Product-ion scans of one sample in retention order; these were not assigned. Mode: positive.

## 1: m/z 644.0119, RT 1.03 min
{"peak_list": [
  {"mz": 163.944, "h": 5741},
  {"mz": 364.811, "h": 6435},
  {"mz": 419.785, "h": 6139},
  {"mz": 429.016, "h": 4951},
  {"mz": 446.706, "h": 6236},
  {"mz": 447.793, "h": 9010},
  {"mz": 462.935, "h": 2574},
  {"mz": 484.008, "h": 6537},
  {"mz": 502.022, "h": 9703},
  {"mz": 542.100, "h": 8117},
  {"mz": 579.917, "h": 4158},
  {"mz": 602.034, "h": 9999},
  {"mz": 603.060, "h": 5545},
  {"mz": 640.985, "h": 9504}
]}

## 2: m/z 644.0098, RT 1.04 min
{"peak_list": [
  {"mz": 334.943, "h": 1273},
  {"mz": 396.771, "h": 1525},
  {"mz": 400.823, "h": 865},
  {"mz": 430.770, "h": 723},
  {"mz": 433.013, "h": 1337},
  {"mz": 497.723, "h": 849},
  {"mz": 543.663, "h": 1022},
  {"mz": 562.050, "h": 1163},
  {"mz": 584.169, "h": 755},
  {"mz": 594.662, "h": 1006},
  {"mz": 601.929, "h": 1163},
  {"mz": 602.028, "h": 1415},
  {"mz": 603.053, "h": 1022},
  {"mz": 640.975, "h": 1273},
  {"mz": 644.012, "h": 9999}
]}

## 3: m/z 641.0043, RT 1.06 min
{"peak_list": [
  {"mz": 318.982, "h": 816},
  {"mz": 390.034, "h": 2768},
  {"mz": 436.005, "h": 2654},
  {"mz": 517.948, "h": 2012},
  {"mz": 582.325, "h": 875},
  {"mz": 599.112, "h": 1837},
  {"mz": 602.017, "h": 9999},
  {"mz": 602.060, "h": 5483},
  {"mz": 602.193, "h": 1078},
  {"mz": 603.029, "h": 1399},
  {"mz": 622.040, "h": 962},
  {"mz": 623.967, "h": 2012},
  {"mz": 640.997, "h": 6415}
]}

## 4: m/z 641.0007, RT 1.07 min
{"peak_list": [
  {"mz": 290.982, "h": 3259},
  {"mz": 308.001, "h": 5561},
  {"mz": 320.831, "h": 1916},
  {"mz": 338.003, "h": 2844},
  {"mz": 436.757, "h": 2619},
  {"mz": 499.808, "h": 2173},
  {"mz": 523.871, "h": 991},
  {"mz": 524.705, "h": 2076},
  {"mz": 539.993, "h": 2396},
  {"mz": 540.862, "h": 1565},
  {"mz": 578.732, "h": 1598},
  {"mz": 581.954, "h": 1853},
  {"mz": 582.115, "h": 2651},
  {"mz": 602.038, "h": 9999},
  {"mz": 602.973, "h": 1949},
  {"mz": 603.029, "h": 1916},
  {"mz": 619.956, "h": 1470},
  {"mz": 625.079, "h": 1086},
  {"mz": 630.930, "h": 3322}
]}

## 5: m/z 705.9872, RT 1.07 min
{"peak_list": [
  {"mz": 268.942, "h": 1060},
  {"mz": 431.879, "h": 585},
  {"mz": 469.830, "h": 1554},
  {"mz": 470.805, "h": 1499},
  {"mz": 518.016, "h": 1407},
  {"mz": 530.073, "h": 749},
  {"mz": 539.999, "h": 475},
  {"mz": 542.706, "h": 914},
  {"mz": 576.760, "h": 1243},
  {"mz": 582.056, "h": 2193},
  {"mz": 589.324, "h": 695},
  {"mz": 593.975, "h": 713},
  {"mz": 602.027, "h": 4223},
  {"mz": 603.015, "h": 1481},
  {"mz": 621.979, "h": 1535},
  {"mz": 622.029, "h": 1554},
  {"mz": 637.967, "h": 1243},
  {"mz": 643.832, "h": 1444},
  {"mz": 644.018, "h": 9999},
  {"mz": 644.158, "h": 1023},
  {"mz": 644.983, "h": 1023},
  {"mz": 646.026, "h": 749},
  {"mz": 665.990, "h": 823},
  {"mz": 685.977, "h": 1992},
  {"mz": 705.992, "h": 5610}
]}

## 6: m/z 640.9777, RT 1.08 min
{"peak_list": [
  {"mz": 310.839, "h": 2167},
  {"mz": 401.379, "h": 2129},
  {"mz": 413.915, "h": 1940},
  {"mz": 415.963, "h": 2319},
  {"mz": 432.842, "h": 2812},
  {"mz": 443.151, "h": 1863},
  {"mz": 455.996, "h": 1977},
  {"mz": 456.786, "h": 1900},
  {"mz": 470.698, "h": 2319},
  {"mz": 510.915, "h": 1673},
  {"mz": 518.007, "h": 2243},
  {"mz": 538.028, "h": 1406},
  {"mz": 570.701, "h": 3574},
  {"mz": 591.801, "h": 989},
  {"mz": 601.992, "h": 9999},
  {"mz": 602.020, "h": 8442},
  {"mz": 603.012, "h": 6005},
  {"mz": 603.196, "h": 2851},
  {"mz": 622.044, "h": 1787},
  {"mz": 623.986, "h": 1900}
]}

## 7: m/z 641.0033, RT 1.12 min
{"peak_list": [
  {"mz": 227.086, "h": 2856},
  {"mz": 352.022, "h": 964},
  {"mz": 416.848, "h": 2071},
  {"mz": 518.008, "h": 1821},
  {"mz": 521.995, "h": 2715},
  {"mz": 538.052, "h": 2250},
  {"mz": 542.955, "h": 2179},
  {"mz": 582.021, "h": 1071},
  {"mz": 601.969, "h": 1285},
  {"mz": 602.053, "h": 9999},
  {"mz": 602.958, "h": 2571},
  {"mz": 603.502, "h": 964},
  {"mz": 604.037, "h": 1714},
  {"mz": 613.704, "h": 1929},
  {"mz": 630.949, "h": 3679}
]}

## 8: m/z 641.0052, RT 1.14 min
{"peak_list": [
  {"mz": 336.875, "h": 2995},
  {"mz": 348.173, "h": 3401},
  {"mz": 382.934, "h": 4567},
  {"mz": 395.814, "h": 2639},
  {"mz": 418.830, "h": 3147},
  {"mz": 460.734, "h": 2081},
  {"mz": 497.850, "h": 3249},
  {"mz": 540.031, "h": 1421},
  {"mz": 541.995, "h": 3298},
  {"mz": 556.916, "h": 2539},
  {"mz": 558.770, "h": 2284},
  {"mz": 574.237, "h": 3654},
  {"mz": 582.032, "h": 4619},
  {"mz": 583.135, "h": 3603},
  {"mz": 602.057, "h": 9999},
  {"mz": 603.051, "h": 1776},
  {"mz": 603.993, "h": 3047},
  {"mz": 638.352, "h": 3047},
  {"mz": 641.007, "h": 2741}
]}

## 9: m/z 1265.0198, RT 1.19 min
{"peak_list": [
  {"mz": 140.067, "h": 923},
  {"mz": 294.936, "h": 876},
  {"mz": 444.793, "h": 829},
  {"mz": 492.708, "h": 1064},
  {"mz": 581.358, "h": 829},
  {"mz": 595.710, "h": 423},
  {"mz": 618.038, "h": 986},
  {"mz": 622.622, "h": 861},
  {"mz": 643.999, "h": 9999},
  {"mz": 645.011, "h": 1581},
  {"mz": 882.508, "h": 673},
  {"mz": 897.918, "h": 720},
  {"mz": 905.477, "h": 688},
  {"mz": 942.797, "h": 1189},
  {"mz": 950.503, "h": 423},
  {"mz": 952.324, "h": 548},
  {"mz": 994.522, "h": 986},
  {"mz": 1040.363, "h": 720},
  {"mz": 1066.315, "h": 657},
  {"mz": 1093.557, "h": 688}
]}

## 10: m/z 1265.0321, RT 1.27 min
{"peak_list": [
  {"mz": 561.688, "h": 820},
  {"mz": 644.027, "h": 9999},
  {"mz": 645.006, "h": 853},
  {"mz": 693.591, "h": 552},
  {"mz": 814.623, "h": 1388},
  {"mz": 847.961, "h": 2324},
  {"mz": 905.627, "h": 685},
  {"mz": 1037.516, "h": 602},
  {"mz": 1043.897, "h": 1087},
  {"mz": 1046.551, "h": 886},
  {"mz": 1111.115, "h": 953},
  {"mz": 1130.679, "h": 468}
]}

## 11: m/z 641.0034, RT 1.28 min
{"peak_list": [
  {"mz": 158.989, "h": 2724},
  {"mz": 309.011, "h": 4824},
  {"mz": 323.256, "h": 2607},
  {"mz": 331.962, "h": 2179},
  {"mz": 404.892, "h": 2607},
  {"mz": 446.820, "h": 2646},
  {"mz": 515.264, "h": 2839},
  {"mz": 539.977, "h": 5136},
  {"mz": 542.022, "h": 2529},
  {"mz": 562.049, "h": 3112},
  {"mz": 601.977, "h": 3112},
  {"mz": 602.031, "h": 9999},
  {"mz": 603.054, "h": 6498},
  {"mz": 605.104, "h": 2724},
  {"mz": 621.003, "h": 2062}
]}

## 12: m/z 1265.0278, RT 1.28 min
{"peak_list": [
  {"mz": 492.728, "h": 1369},
  {"mz": 522.692, "h": 1084},
  {"mz": 539.768, "h": 1432},
  {"mz": 609.743, "h": 1329},
  {"mz": 643.995, "h": 9999},
  {"mz": 644.986, "h": 2453},
  {"mz": 645.031, "h": 2331},
  {"mz": 651.808, "h": 695},
  {"mz": 891.570, "h": 552},
  {"mz": 1057.445, "h": 654},
  {"mz": 1188.365, "h": 532}
]}

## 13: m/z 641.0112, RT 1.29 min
{"peak_list": [
  {"mz": 220.940, "h": 4284},
  {"mz": 308.021, "h": 4628},
  {"mz": 397.049, "h": 3486},
  {"mz": 418.851, "h": 3315},
  {"mz": 437.730, "h": 4284},
  {"mz": 450.873, "h": 2856},
  {"mz": 452.065, "h": 6684},
  {"mz": 458.028, "h": 5087},
  {"mz": 502.178, "h": 1999},
  {"mz": 517.973, "h": 3200},
  {"mz": 533.233, "h": 6059},
  {"mz": 537.979, "h": 2856},
  {"mz": 538.800, "h": 2629},
  {"mz": 540.023, "h": 1543},
  {"mz": 601.956, "h": 3486},
  {"mz": 602.030, "h": 9999},
  {"mz": 602.103, "h": 7597},
  {"mz": 602.980, "h": 3657},
  {"mz": 603.039, "h": 3371},
  {"mz": 603.882, "h": 3257},
  {"mz": 604.068, "h": 3200}
]}

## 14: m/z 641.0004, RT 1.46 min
{"peak_list": [
  {"mz": 186.959, "h": 2729},
  {"mz": 392.034, "h": 1330},
  {"mz": 490.850, "h": 2082},
  {"mz": 496.745, "h": 2286},
  {"mz": 502.849, "h": 1877},
  {"mz": 509.084, "h": 2149},
  {"mz": 522.017, "h": 1399},
  {"mz": 525.098, "h": 1433},
  {"mz": 528.814, "h": 2286},
  {"mz": 535.720, "h": 1296},
  {"mz": 539.966, "h": 2900},
  {"mz": 541.019, "h": 1911},
  {"mz": 561.996, "h": 2048},
  {"mz": 582.991, "h": 1877},
  {"mz": 601.971, "h": 4130},
  {"mz": 602.016, "h": 9999},
  {"mz": 602.057, "h": 7475},
  {"mz": 603.015, "h": 1058},
  {"mz": 617.990, "h": 1809},
  {"mz": 622.058, "h": 1911},
  {"mz": 638.063, "h": 2524}
]}

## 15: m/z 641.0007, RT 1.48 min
{"peak_list": [
  {"mz": 349.078, "h": 6977},
  {"mz": 432.880, "h": 5580},
  {"mz": 445.110, "h": 6357},
  {"mz": 468.800, "h": 4497},
  {"mz": 520.756, "h": 3877},
  {"mz": 541.010, "h": 6821},
  {"mz": 562.015, "h": 7983},
  {"mz": 601.984, "h": 6357},
  {"mz": 602.040, "h": 9999},
  {"mz": 617.987, "h": 4650},
  {"mz": 640.998, "h": 8061}
]}

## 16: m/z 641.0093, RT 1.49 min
{"peak_list": [
  {"mz": 176.045, "h": 5825},
  {"mz": 372.877, "h": 4121},
  {"mz": 439.511, "h": 4670},
  {"mz": 474.006, "h": 1867},
  {"mz": 518.015, "h": 2856},
  {"mz": 549.227, "h": 1648},
  {"mz": 582.003, "h": 2472},
  {"mz": 602.007, "h": 8847},
  {"mz": 602.031, "h": 9999},
  {"mz": 602.094, "h": 3901},
  {"mz": 603.038, "h": 2746},
  {"mz": 603.100, "h": 2527}
]}

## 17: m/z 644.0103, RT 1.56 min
{"peak_list": [
  {"mz": 171.943, "h": 782},
  {"mz": 176.982, "h": 1527},
  {"mz": 229.907, "h": 1260},
  {"mz": 273.905, "h": 1374},
  {"mz": 274.844, "h": 859},
  {"mz": 280.955, "h": 1278},
  {"mz": 336.860, "h": 1126},
  {"mz": 466.880, "h": 1297},
  {"mz": 487.715, "h": 572},
  {"mz": 492.993, "h": 1317},
  {"mz": 494.864, "h": 1335},
  {"mz": 506.828, "h": 668},
  {"mz": 518.021, "h": 1374},
  {"mz": 538.020, "h": 725},
  {"mz": 539.995, "h": 2252},
  {"mz": 541.993, "h": 1202},
  {"mz": 554.792, "h": 1355},
  {"mz": 581.980, "h": 935},
  {"mz": 582.030, "h": 782},
  {"mz": 582.991, "h": 1164},
  {"mz": 602.018, "h": 3779},
  {"mz": 602.061, "h": 1126},
  {"mz": 603.025, "h": 515},
  {"mz": 619.983, "h": 1106},
  {"mz": 621.990, "h": 973},
  {"mz": 623.025, "h": 1412},
  {"mz": 644.019, "h": 9999}
]}

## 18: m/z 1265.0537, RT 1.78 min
{"peak_list": [
  {"mz": 283.157, "h": 1488},
  {"mz": 285.887, "h": 878},
  {"mz": 532.767, "h": 1145},
  {"mz": 587.663, "h": 725},
  {"mz": 595.655, "h": 1183},
  {"mz": 599.870, "h": 1050},
  {"mz": 644.026, "h": 9999},
  {"mz": 644.185, "h": 1030},
  {"mz": 645.008, "h": 2654},
  {"mz": 645.028, "h": 2614},
  {"mz": 645.976, "h": 1088},
  {"mz": 796.585, "h": 1260},
  {"mz": 803.102, "h": 897},
  {"mz": 845.359, "h": 725},
  {"mz": 982.213, "h": 515},
  {"mz": 1074.463, "h": 1850},
  {"mz": 1086.492, "h": 878},
  {"mz": 1120.797, "h": 592}
]}

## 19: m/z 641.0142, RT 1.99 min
{"peak_list": [
  {"mz": 165.937, "h": 3318},
  {"mz": 398.940, "h": 4069},
  {"mz": 420.855, "h": 2876},
  {"mz": 426.836, "h": 3098},
  {"mz": 455.960, "h": 3806},
  {"mz": 460.798, "h": 1858},
  {"mz": 468.788, "h": 1593},
  {"mz": 502.673, "h": 1681},
  {"mz": 510.147, "h": 2389},
  {"mz": 516.721, "h": 1814},
  {"mz": 521.954, "h": 2654},
  {"mz": 525.377, "h": 2257},
  {"mz": 525.479, "h": 1991},
  {"mz": 561.899, "h": 3982},
  {"mz": 599.931, "h": 2522},
  {"mz": 602.013, "h": 9999},
  {"mz": 602.865, "h": 2124},
  {"mz": 603.041, "h": 3054},
  {"mz": 603.064, "h": 3186},
  {"mz": 622.251, "h": 3540}
]}

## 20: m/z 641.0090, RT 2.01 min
{"peak_list": [
  {"mz": 191.958, "h": 2470},
  {"mz": 234.956, "h": 2470},
  {"mz": 252.931, "h": 2046},
  {"mz": 314.823, "h": 3977},
  {"mz": 366.946, "h": 1699},
  {"mz": 410.104, "h": 1930},
  {"mz": 414.744, "h": 3281},
  {"mz": 457.898, "h": 2663},
  {"mz": 471.935, "h": 1776},
  {"mz": 499.945, "h": 1274},
  {"mz": 518.139, "h": 3630},
  {"mz": 560.887, "h": 1853},
  {"mz": 602.006, "h": 9999},
  {"mz": 603.033, "h": 2124},
  {"mz": 604.035, "h": 2856},
  {"mz": 619.889, "h": 3899}
]}

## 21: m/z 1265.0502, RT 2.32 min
{"peak_list": [
  {"mz": 287.999, "h": 1372},
  {"mz": 530.873, "h": 1000},
  {"mz": 593.851, "h": 1294},
  {"mz": 623.802, "h": 1157},
  {"mz": 642.528, "h": 1117},
  {"mz": 643.944, "h": 3784},
  {"mz": 643.988, "h": 9999},
  {"mz": 644.042, "h": 5195},
  {"mz": 644.116, "h": 1177},
  {"mz": 645.008, "h": 1490},
  {"mz": 645.103, "h": 823},
  {"mz": 645.965, "h": 1333},
  {"mz": 646.318, "h": 627},
  {"mz": 861.088, "h": 1157},
  {"mz": 962.661, "h": 1608},
  {"mz": 1091.566, "h": 1294},
  {"mz": 1098.621, "h": 1294},
  {"mz": 1122.595, "h": 510},
  {"mz": 1206.816, "h": 1157}
]}

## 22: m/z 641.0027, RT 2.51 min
{"peak_list": [
  {"mz": 195.024, "h": 4919},
  {"mz": 279.104, "h": 4323},
  {"mz": 301.047, "h": 4270},
  {"mz": 301.079, "h": 3784},
  {"mz": 317.034, "h": 3459},
  {"mz": 323.035, "h": 6108},
  {"mz": 324.044, "h": 4433},
  {"mz": 325.042, "h": 4865},
  {"mz": 506.949, "h": 3620},
  {"mz": 512.888, "h": 3027},
  {"mz": 515.953, "h": 2702},
  {"mz": 518.018, "h": 3999},
  {"mz": 519.229, "h": 3188},
  {"mz": 523.238, "h": 5297},
  {"mz": 540.008, "h": 2756},
  {"mz": 540.980, "h": 3352},
  {"mz": 584.040, "h": 3081},
  {"mz": 595.142, "h": 6703},
  {"mz": 601.990, "h": 6542},
  {"mz": 602.021, "h": 9403},
  {"mz": 602.055, "h": 9999},
  {"mz": 602.221, "h": 3891},
  {"mz": 602.987, "h": 3081},
  {"mz": 603.297, "h": 4108},
  {"mz": 614.943, "h": 2920},
  {"mz": 623.128, "h": 3134},
  {"mz": 631.630, "h": 4812},
  {"mz": 641.005, "h": 3784}
]}

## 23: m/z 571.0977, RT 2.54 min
{"peak_list": [
  {"mz": 125.095, "h": 219},
  {"mz": 129.994, "h": 231},
  {"mz": 145.056, "h": 292},
  {"mz": 147.057, "h": 316},
  {"mz": 194.150, "h": 292},
  {"mz": 213.124, "h": 216},
  {"mz": 226.011, "h": 222},
  {"mz": 226.039, "h": 326},
  {"mz": 238.926, "h": 213},
  {"mz": 239.940, "h": 204},
  {"mz": 275.120, "h": 219},
  {"mz": 279.099, "h": 529},
  {"mz": 293.009, "h": 1527},
  {"mz": 301.072, "h": 9999},
  {"mz": 302.077, "h": 1837},
  {"mz": 302.124, "h": 243},
  {"mz": 303.056, "h": 444},
  {"mz": 303.083, "h": 253},
  {"mz": 304.066, "h": 207},
  {"mz": 307.108, "h": 347},
  {"mz": 310.974, "h": 201},
  {"mz": 335.057, "h": 219},
  {"mz": 345.001, "h": 201},
  {"mz": 363.013, "h": 395},
  {"mz": 364.003, "h": 243},
  {"mz": 485.964, "h": 237},
  {"mz": 489.988, "h": 234}
]}

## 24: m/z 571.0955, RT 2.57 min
{"peak_list": [
  {"mz": 146.070, "h": 308},
  {"mz": 208.021, "h": 232},
  {"mz": 226.023, "h": 252},
  {"mz": 279.095, "h": 229},
  {"mz": 293.018, "h": 1814},
  {"mz": 294.014, "h": 304},
  {"mz": 301.075, "h": 9999},
  {"mz": 302.048, "h": 370},
  {"mz": 302.080, "h": 1103},
  {"mz": 303.076, "h": 648}
]}

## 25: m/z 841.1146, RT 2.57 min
{"peak_list": [
  {"mz": 226.025, "h": 213},
  {"mz": 279.091, "h": 828},
  {"mz": 293.010, "h": 2905},
  {"mz": 294.013, "h": 328},
  {"mz": 295.006, "h": 422},
  {"mz": 301.070, "h": 9999},
  {"mz": 302.075, "h": 1426},
  {"mz": 303.066, "h": 732}
]}

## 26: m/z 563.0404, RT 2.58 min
{"peak_list": [
  {"mz": 124.093, "h": 581},
  {"mz": 156.011, "h": 2966},
  {"mz": 157.012, "h": 573},
  {"mz": 158.014, "h": 589},
  {"mz": 186.031, "h": 699},
  {"mz": 204.036, "h": 1012},
  {"mz": 214.123, "h": 455},
  {"mz": 271.029, "h": 824},
  {"mz": 271.044, "h": 809},
  {"mz": 279.089, "h": 1248},
  {"mz": 279.136, "h": 447},
  {"mz": 292.822, "h": 534},
  {"mz": 293.013, "h": 9999},
  {"mz": 293.066, "h": 1467},
  {"mz": 294.012, "h": 1782},
  {"mz": 294.046, "h": 439},
  {"mz": 308.977, "h": 3554},
  {"mz": 309.976, "h": 644},
  {"mz": 311.020, "h": 447},
  {"mz": 311.980, "h": 518},
  {"mz": 326.990, "h": 1617},
  {"mz": 344.962, "h": 487},
  {"mz": 345.001, "h": 1169},
  {"mz": 347.012, "h": 754},
  {"mz": 362.953, "h": 636},
  {"mz": 363.008, "h": 793},
  {"mz": 364.009, "h": 597},
  {"mz": 411.441, "h": 581}
]}

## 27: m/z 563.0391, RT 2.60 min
{"peak_list": [
  {"mz": 124.092, "h": 356},
  {"mz": 138.006, "h": 617},
  {"mz": 156.007, "h": 1323},
  {"mz": 157.008, "h": 522},
  {"mz": 186.008, "h": 380},
  {"mz": 186.051, "h": 332},
  {"mz": 204.043, "h": 867},
  {"mz": 271.028, "h": 1341},
  {"mz": 273.006, "h": 439},
  {"mz": 279.112, "h": 890},
  {"mz": 293.010, "h": 9999},
  {"mz": 294.014, "h": 1692},
  {"mz": 295.017, "h": 1537},
  {"mz": 295.999, "h": 380},
  {"mz": 308.995, "h": 861},
  {"mz": 309.996, "h": 469},
  {"mz": 310.987, "h": 676},
  {"mz": 326.982, "h": 991},
  {"mz": 344.982, "h": 1139},
  {"mz": 345.018, "h": 1561},
  {"mz": 345.101, "h": 457},
  {"mz": 363.012, "h": 2005},
  {"mz": 364.002, "h": 315},
  {"mz": 364.999, "h": 659},
  {"mz": 367.002, "h": 320},
  {"mz": 386.000, "h": 309},
  {"mz": 415.034, "h": 695},
  {"mz": 506.916, "h": 386}
]}

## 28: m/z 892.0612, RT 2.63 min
{"peak_list": [
  {"mz": 156.013, "h": 2644},
  {"mz": 157.019, "h": 228},
  {"mz": 158.003, "h": 286},
  {"mz": 271.035, "h": 5400},
  {"mz": 272.035, "h": 552},
  {"mz": 273.025, "h": 463},
  {"mz": 279.080, "h": 241},
  {"mz": 293.024, "h": 295},
  {"mz": 314.995, "h": 253},
  {"mz": 315.019, "h": 226},
  {"mz": 478.984, "h": 237},
  {"mz": 540.047, "h": 203},
  {"mz": 544.470, "h": 215},
  {"mz": 605.104, "h": 235},
  {"mz": 622.034, "h": 9999},
  {"mz": 623.039, "h": 1743}
]}

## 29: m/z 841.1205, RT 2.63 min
{"peak_list": [
  {"mz": 208.005, "h": 796},
  {"mz": 218.002, "h": 483},
  {"mz": 226.017, "h": 711},
  {"mz": 228.128, "h": 838},
  {"mz": 238.179, "h": 406},
  {"mz": 290.139, "h": 762},
  {"mz": 293.016, "h": 3437},
  {"mz": 294.014, "h": 1482},
  {"mz": 295.000, "h": 432},
  {"mz": 295.028, "h": 457},
  {"mz": 297.021, "h": 466},
  {"mz": 301.075, "h": 9999},
  {"mz": 302.053, "h": 1041},
  {"mz": 302.091, "h": 1219},
  {"mz": 303.074, "h": 965},
  {"mz": 311.050, "h": 483},
  {"mz": 314.959, "h": 660},
  {"mz": 363.000, "h": 491},
  {"mz": 444.474, "h": 702},
  {"mz": 572.045, "h": 373},
  {"mz": 600.983, "h": 525},
  {"mz": 652.952, "h": 355},
  {"mz": 657.178, "h": 754},
  {"mz": 675.759, "h": 491},
  {"mz": 677.190, "h": 695},
  {"mz": 726.456, "h": 618},
  {"mz": 729.625, "h": 347},
  {"mz": 741.438, "h": 1135}
]}

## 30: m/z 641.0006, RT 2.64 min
{"peak_list": [
  {"mz": 271.155, "h": 3042},
  {"mz": 304.914, "h": 3535},
  {"mz": 314.985, "h": 2129},
  {"mz": 328.943, "h": 1863},
  {"mz": 337.999, "h": 3383},
  {"mz": 344.981, "h": 1940},
  {"mz": 365.123, "h": 2776},
  {"mz": 370.932, "h": 2776},
  {"mz": 411.506, "h": 4638},
  {"mz": 418.979, "h": 1711},
  {"mz": 456.968, "h": 2319},
  {"mz": 460.866, "h": 1711},
  {"mz": 460.979, "h": 3383},
  {"mz": 472.523, "h": 2091},
  {"mz": 480.765, "h": 2395},
  {"mz": 482.943, "h": 2661},
  {"mz": 493.996, "h": 3423},
  {"mz": 560.865, "h": 2015},
  {"mz": 579.002, "h": 1597},
  {"mz": 582.023, "h": 4411},
  {"mz": 601.966, "h": 3650},
  {"mz": 602.024, "h": 9999},
  {"mz": 602.095, "h": 2776},
  {"mz": 603.001, "h": 2661},
  {"mz": 604.044, "h": 1749},
  {"mz": 607.112, "h": 3042},
  {"mz": 610.975, "h": 3042},
  {"mz": 637.990, "h": 3423}
]}

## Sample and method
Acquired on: maXis
Sample: material: sulfamethazine, sulfamethizole, sulfachloropyridazine, sulfadimethoxine, amitriptyline, coumarin-314; method: C18 reversed phase, ESI positive, maXis Q-TOF; run type: standard
Study: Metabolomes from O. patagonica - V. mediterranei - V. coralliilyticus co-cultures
